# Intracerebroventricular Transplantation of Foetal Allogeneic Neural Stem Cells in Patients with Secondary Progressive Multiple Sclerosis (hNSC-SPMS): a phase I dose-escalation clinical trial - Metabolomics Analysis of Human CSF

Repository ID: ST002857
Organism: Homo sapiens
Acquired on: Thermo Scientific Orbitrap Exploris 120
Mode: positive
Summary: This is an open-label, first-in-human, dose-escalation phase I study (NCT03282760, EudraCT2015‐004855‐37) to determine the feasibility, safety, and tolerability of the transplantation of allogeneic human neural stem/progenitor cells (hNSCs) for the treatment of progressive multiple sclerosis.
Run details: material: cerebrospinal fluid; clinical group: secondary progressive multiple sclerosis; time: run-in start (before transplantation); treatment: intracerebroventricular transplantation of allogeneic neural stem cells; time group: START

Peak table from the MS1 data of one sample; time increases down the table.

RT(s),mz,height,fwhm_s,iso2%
159,122.9696,8.5e4,5,-
160,468.3897,8.1e5,2,-
160,613.1480,5.7e5,1,31
160,657.1121,2.0e5,1,20
160,651.1041,1.9e5,1,-
160,658.2059,1.8e5,1,-
160,762.1807,1.2e5,4,-
160,787.4036,7.5e4,2,-
160,110.5219,5.8e4,4,-
160,765.3906,5.3e4,2,-
160,102.1279,2.5e5,14,-
160,147.9773,2.5e5,12,-
160,785.4266,9.1e4,1,-
160,254.2479,1.7e5,1,-
160,762.9127,1.0e5,2,-
160,380.3371,3.9e5,2,-
160,348.2873,8.1e4,1,-
160,363.3106,8.1e4,2,-
160,248.1699,5.3e4,4,-
161,424.3635,4.8e5,2,-
161,713.1073,3.3e5,1,36
161,808.0770,2.4e5,4,-
161,427.3032,2.2e5,1,-
161,708.1515,2.0e5,2,-
161,783.0689,1.9e5,3,-
161,548.3011,1.5e5,1,-
161,797.0847,1.4e5,4,-
161,531.2742,1.1e5,1,-
161,540.1243,9.4e4,1,-
161,805.5586,5.9e4,4,-
161,540.8897,5.8e4,14,-
161,795.5731,4.4e5,4,-
161,545.0797,3.4e5,1,24
161,793.5597,2.5e5,3,-
161,784.0777,2.2e5,8,-
161,553.2564,1.8e5,1,-
161,690.1412,1.4e5,1,-
161,69.0446,1.4e5,9,-
161,821.5892,9.9e4,4,-
161,811.6692,8.0e4,15,-
